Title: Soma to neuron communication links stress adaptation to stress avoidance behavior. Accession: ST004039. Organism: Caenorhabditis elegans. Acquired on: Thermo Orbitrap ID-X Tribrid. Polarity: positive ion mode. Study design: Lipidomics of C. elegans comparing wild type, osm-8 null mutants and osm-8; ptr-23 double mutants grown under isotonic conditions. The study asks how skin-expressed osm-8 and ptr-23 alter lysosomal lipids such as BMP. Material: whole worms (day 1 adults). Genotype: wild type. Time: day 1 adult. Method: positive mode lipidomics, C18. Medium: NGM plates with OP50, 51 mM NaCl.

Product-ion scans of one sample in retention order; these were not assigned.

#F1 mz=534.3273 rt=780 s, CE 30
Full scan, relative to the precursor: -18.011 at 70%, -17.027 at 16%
VS (above 60% of base peak)	389.7402, 292.7816, 168.8690, 79.9068

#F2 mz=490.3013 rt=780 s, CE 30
VS (above 60% of base peak)	88.1119
S (25-60%)	419.9080, 362.0359, 249.0495

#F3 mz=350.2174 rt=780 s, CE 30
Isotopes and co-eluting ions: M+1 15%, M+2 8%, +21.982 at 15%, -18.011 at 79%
VS (above 60% of base peak)	186.6987, 115.4321, 106.7236, 94.1508, 68.1833, 53.6223

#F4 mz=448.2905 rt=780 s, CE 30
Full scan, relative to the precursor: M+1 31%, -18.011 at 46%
VS (above 60% of base peak)	88.1119
S (25-60%)	438.7056, 352.2932, 70.9958

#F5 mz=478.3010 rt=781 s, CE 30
VS (above 60% of base peak)	88.1120
S (25-60%)	301.4177, 298.6098, 97.0646, 52.7694

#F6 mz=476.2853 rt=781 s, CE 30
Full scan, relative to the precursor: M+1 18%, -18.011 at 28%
VS (above 60% of base peak)	280.5295, 252.2029, 228.5301, 175.8980, 145.2370, 95.1065, 55.5773

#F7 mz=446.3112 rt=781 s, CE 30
VS (above 60% of base peak)	88.1121
S (25-60%)	293.5559, 225.2236, 114.2153, 50.1648

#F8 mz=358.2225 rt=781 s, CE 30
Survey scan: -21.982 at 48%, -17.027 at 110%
VS (above 60% of base peak)	88.1121
S (25-60%)	117.1358, 97.6606, 75.4191, 69.0313, 56.6838

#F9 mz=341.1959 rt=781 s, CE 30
VS (above 60% of base peak)	206.5590, 173.2167, 116.7072, 101.5777, 67.6551, 55.4093, 54.8702, 53.3182

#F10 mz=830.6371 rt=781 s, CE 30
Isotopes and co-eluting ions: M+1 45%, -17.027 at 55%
VS (above 60% of base peak)	184.0737, 102.0549
S (25-60%)	121.0551
M (5-25%)	676.6821

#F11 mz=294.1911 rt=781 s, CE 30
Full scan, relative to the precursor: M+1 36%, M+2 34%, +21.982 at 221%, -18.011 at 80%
VS (above 60% of base peak)	120.1263, 95.7700, 94.3651, 75.2706, 71.4555, 59.4650

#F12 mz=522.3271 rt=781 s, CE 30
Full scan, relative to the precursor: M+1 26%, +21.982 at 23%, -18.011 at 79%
VS (above 60% of base peak)	251.2555, 88.1120
S (25-60%)	209.8631, 102.0406, 60.9858

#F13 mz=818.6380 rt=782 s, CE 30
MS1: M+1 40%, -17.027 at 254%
VS (above 60% of base peak)	184.0731
M (5-25%)	760.5878
W (below 5%)	184.0521, 124.9988, 86.0885

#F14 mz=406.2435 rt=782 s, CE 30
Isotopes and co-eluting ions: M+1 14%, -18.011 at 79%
VS (above 60% of base peak)	393.4653, 215.1810, 93.4176, 88.1124, 57.3022

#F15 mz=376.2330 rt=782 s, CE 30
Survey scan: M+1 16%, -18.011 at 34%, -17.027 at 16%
VS (above 60% of base peak)	88.1637, 75.3708, 71.9255, 58.9847

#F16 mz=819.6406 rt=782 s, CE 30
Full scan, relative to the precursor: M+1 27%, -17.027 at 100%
VS (above 60% of base peak)	637.5165, 146.9816
S (25-60%)	761.5009, 615.5325, 184.0731
M (5-25%)	465.2387, 185.0771, 86.0963
W (below 5%)	718.2310, 518.3640, 481.2698, 135.9307

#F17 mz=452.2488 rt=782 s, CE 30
VS (above 60% of base peak)	355.5878, 240.7600, 140.9833, 118.8339, 118.2746, 111.6063

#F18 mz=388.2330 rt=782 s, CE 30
VS (above 60% of base peak)	88.1118
S (25-60%)	219.1035, 80.0414, 73.4802, 64.2682

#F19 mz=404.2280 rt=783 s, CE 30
VS (above 60% of base peak)	244.8059, 234.0811, 88.1118, 69.0704

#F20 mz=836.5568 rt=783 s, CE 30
VS (above 60% of base peak)	184.0731
M (5-25%)	162.9553
W (below 5%)	777.4839, 571.5504, 113.0737, 93.9527

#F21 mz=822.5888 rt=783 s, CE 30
VS (above 60% of base peak)	184.0732
M (5-25%)	639.5226, 146.9816, 86.0963
W (below 5%)	822.5941, 763.5145, 638.5168, 617.5386, 124.9993

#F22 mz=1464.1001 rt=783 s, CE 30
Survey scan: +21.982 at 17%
VS (above 60% of base peak)	184.0732
M (5-25%)	761.5875, 760.5839, 185.0759
W (below 5%)	618.3144, 530.2710, 448.7834, 307.7620, 184.0522

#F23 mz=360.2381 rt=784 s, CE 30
VS (above 60% of base peak)	265.3351, 243.5274, 88.8410, 82.1916, 73.2140, 69.9758, 69.2430, 57.3491

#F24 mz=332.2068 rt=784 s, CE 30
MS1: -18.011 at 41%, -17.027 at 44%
VS (above 60% of base peak)	207.9273, 197.0962, 101.2700, 86.2644

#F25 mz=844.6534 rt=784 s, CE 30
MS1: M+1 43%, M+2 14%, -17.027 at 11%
VS (above 60% of base peak)	184.0730
M (5-25%)	786.6100, 661.5158

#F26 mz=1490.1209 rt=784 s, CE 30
VS (above 60% of base peak)	184.0731
M (5-25%)	185.0767
W (below 5%)	787.6011, 761.5918, 760.5903

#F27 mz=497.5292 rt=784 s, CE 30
VS (above 60% of base peak)	421.3682, 407.8799, 355.8858, 260.1035, 99.0424

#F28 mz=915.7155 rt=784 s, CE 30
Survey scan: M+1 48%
VS (above 60% of base peak)	184.0731
M (5-25%)	798.5933, 706.0803, 300.0161, 221.0782

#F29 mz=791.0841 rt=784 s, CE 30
VS (above 60% of base peak)	184.0731
S (25-60%)	185.0769
M (5-25%)	186.0782, 146.9821, 86.0964
W (below 5%)	782.5641, 702.9616, 637.5161, 420.4333, 204.1718

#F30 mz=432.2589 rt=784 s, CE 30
VS (above 60% of base peak)	349.7769, 294.0988, 187.3621, 156.5914, 136.3050, 97.6105, 97.5147, 96.7166, 64.3668

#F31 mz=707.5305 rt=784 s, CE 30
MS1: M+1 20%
VS (above 60% of base peak)	566.5085
S (25-60%)	565.5124, 564.5107, 488.7679
M (5-25%)	604.4636, 371.2133, 324.2038, 146.0985

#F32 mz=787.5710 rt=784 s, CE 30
VS (above 60% of base peak)	184.0733
M (5-25%)	185.0765
W (below 5%)	86.0962

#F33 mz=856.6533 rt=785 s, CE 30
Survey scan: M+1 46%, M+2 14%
VS (above 60% of base peak)	184.0733
M (5-25%)	798.6000

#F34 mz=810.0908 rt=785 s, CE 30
VS (above 60% of base peak)	184.0730, 146.9817
S (25-60%)	626.5200
M (5-25%)	750.5096, 627.5222, 625.5183, 604.5369, 86.0963
W (below 5%)	751.5173, 640.5416, 605.5363, 468.2607, 147.9856, 109.1010, 95.0856, 87.0998

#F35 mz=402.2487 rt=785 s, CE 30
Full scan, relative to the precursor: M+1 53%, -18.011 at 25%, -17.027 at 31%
VS (above 60% of base peak)	197.6661, 168.2564, 160.6520, 59.5266, 51.7269

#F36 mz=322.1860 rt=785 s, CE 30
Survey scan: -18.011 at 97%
VS (above 60% of base peak)	302.9399, 227.9138, 128.1125, 106.8626

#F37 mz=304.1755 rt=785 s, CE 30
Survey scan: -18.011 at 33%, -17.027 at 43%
VS (above 60% of base peak)	296.7835, 246.0747, 244.5066, 115.7610, 90.4020, 53.1363

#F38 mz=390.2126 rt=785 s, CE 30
VS (above 60% of base peak)	149.0231
M (5-25%)	167.1772, 106.0703, 88.0103

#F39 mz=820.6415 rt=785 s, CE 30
VS (above 60% of base peak)	637.5159, 146.9816
S (25-60%)	761.5087, 615.5341
M (5-25%)	638.5211, 184.0732, 86.0962
W (below 5%)	762.5139, 637.6504, 616.5404, 605.5558, 518.3624, 481.2693, 465.2368, 123.1167, 109.1008, 95.0855

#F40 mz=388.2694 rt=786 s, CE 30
VS (above 60% of base peak)	141.8631, 65.4436, 61.1665

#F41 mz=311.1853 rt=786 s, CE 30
VS (above 60% of base peak)	185.0770, 57.8101, 56.4602

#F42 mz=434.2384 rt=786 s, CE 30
VS (above 60% of base peak)	385.4461, 290.6011, 159.8961, 80.4385, 78.5522, 74.5714, 69.4693, 52.4192

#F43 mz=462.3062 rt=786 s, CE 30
VS (above 60% of base peak)	174.2154, 124.0031, 123.1768, 74.6096, 70.2512, 50.5953

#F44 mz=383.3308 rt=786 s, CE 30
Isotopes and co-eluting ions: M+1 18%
VS (above 60% of base peak)	383.3304
S (25-60%)	202.7587, 150.0180, 94.2946, 74.4387
M (5-25%)	275.6045, 87.5627

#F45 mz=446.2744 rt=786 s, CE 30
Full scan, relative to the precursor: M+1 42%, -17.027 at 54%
VS (above 60% of base peak)	130.7307, 115.6144, 113.3656, 88.1122, 64.7789, 57.4380, 53.6924

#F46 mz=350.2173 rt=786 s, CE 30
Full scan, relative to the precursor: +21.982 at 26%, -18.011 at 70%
VS (above 60% of base peak)	294.8091, 105.8333, 89.5914, 86.4360, 74.5301

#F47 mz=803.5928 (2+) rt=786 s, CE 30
VS (above 60% of base peak)	184.0732
M (5-25%)	820.6023, 808.5830, 436.5417, 433.8671, 314.1704, 186.0782, 185.0785, 172.2803, 167.9971

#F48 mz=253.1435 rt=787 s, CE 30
VS (above 60% of base peak)	234.5845, 232.6103, 171.4231, 111.6182, 109.7187, 94.5360, 77.2600

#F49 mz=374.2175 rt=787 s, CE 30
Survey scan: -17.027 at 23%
VS (above 60% of base peak)	355.0012, 217.7131, 141.8668, 91.1724, 79.4982

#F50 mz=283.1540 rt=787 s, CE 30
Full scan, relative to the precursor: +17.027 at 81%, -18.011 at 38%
VS (above 60% of base peak)	224.4449, 144.5001, 101.7238, 80.4988, 57.0844, 55.2556, 55.0593

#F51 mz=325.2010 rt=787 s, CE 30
VS (above 60% of base peak)	184.2649, 167.7312

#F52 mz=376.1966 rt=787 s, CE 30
VS (above 60% of base peak)	191.4743, 118.7676, 110.8522, 98.0050

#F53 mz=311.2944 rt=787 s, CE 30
VS (above 60% of base peak)	228.8154, 117.9510, 100.1535, 69.0697, 64.1626, 57.6563

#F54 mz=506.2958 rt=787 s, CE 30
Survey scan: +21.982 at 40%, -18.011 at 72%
VS (above 60% of base peak)	433.1011, 361.0065, 263.9435, 243.9380, 124.8292, 72.8876

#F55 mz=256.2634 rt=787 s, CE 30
VS (above 60% of base peak)	256.2635
S (25-60%)	163.9703, 126.0299, 79.0778

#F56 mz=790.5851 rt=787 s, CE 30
VS (above 60% of base peak)	184.0731
S (25-60%)	186.0777, 185.0766
M (5-25%)	187.0808, 86.0963
W (below 5%)	124.9999

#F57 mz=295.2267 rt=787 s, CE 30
VS (above 60% of base peak)	181.9485, 119.7764, 83.2369, 82.9906, 72.8265, 50.6515

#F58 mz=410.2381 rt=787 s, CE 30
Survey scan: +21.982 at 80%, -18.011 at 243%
VS (above 60% of base peak)	392.9398, 390.5250, 237.6558, 158.2872, 82.5683, 69.7906, 62.9170

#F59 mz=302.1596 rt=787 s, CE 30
VS (above 60% of base peak)	67.6823, 64.6084, 62.8275, 62.2671, 62.1416, 61.7412, 52.0192

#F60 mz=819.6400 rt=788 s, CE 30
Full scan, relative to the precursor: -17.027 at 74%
VS (above 60% of base peak)	184.0732
S (25-60%)	637.5189, 146.9810
M (5-25%)	761.5031, 615.5305, 132.9175, 105.0921, 86.0968

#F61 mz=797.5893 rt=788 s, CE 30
VS (above 60% of base peak)	184.0732
W (below 5%)	86.0963

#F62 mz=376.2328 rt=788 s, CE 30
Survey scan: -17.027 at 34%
VS (above 60% of base peak)	170.3906, 126.6094, 99.0437, 85.0097, 64.2390

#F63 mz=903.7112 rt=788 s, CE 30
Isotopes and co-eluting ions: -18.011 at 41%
VS (above 60% of base peak)	184.0732
M (5-25%)	786.6020, 504.3470, 301.0140, 300.0153
W (below 5%)	700.2364, 505.3470

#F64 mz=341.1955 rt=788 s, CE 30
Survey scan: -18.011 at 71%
VS (above 60% of base peak)	247.8554, 152.0918, 85.3875, 69.8144, 63.4459

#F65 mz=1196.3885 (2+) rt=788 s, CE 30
VS (above 60% of base peak)	184.0730
M (5-25%)	841.4224, 808.5878, 625.5237, 504.3514, 446.4088, 234.9425

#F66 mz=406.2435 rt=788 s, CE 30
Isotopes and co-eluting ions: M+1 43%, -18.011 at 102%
VS (above 60% of base peak)	101.2979, 85.4964, 71.1727

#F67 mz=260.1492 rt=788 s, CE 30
VS (above 60% of base peak)	159.0938, 152.9134, 126.9366, 75.9215, 62.0207

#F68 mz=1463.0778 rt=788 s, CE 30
VS (above 60% of base peak)	590.5234, 589.5202, 184.0740
S (25-60%)	799.1294, 591.5270, 285.3277, 219.9936

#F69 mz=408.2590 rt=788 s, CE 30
VS (above 60% of base peak)	390.7303, 385.4280, 324.4346, 151.5285, 151.1954, 96.7579, 54.4428

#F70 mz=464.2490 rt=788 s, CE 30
VS (above 60% of base peak)	332.3550, 260.8204, 82.8167, 62.2152

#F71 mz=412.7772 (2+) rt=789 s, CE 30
VS (above 60% of base peak)	504.3483, 321.2095
S (25-60%)	261.1702, 224.8831, 145.3750

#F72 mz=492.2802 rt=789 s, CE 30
VS (above 60% of base peak)	439.6645, 329.9884, 92.0162, 76.9621

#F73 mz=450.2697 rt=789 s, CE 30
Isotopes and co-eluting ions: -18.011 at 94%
VS (above 60% of base peak)	143.4503, 137.3476, 113.4601, 86.3577, 83.7342, 59.6911, 55.6747, 50.1707

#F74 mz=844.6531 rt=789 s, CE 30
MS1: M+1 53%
VS (above 60% of base peak)	184.0731
M (5-25%)	786.5995
W (below 5%)	146.9825
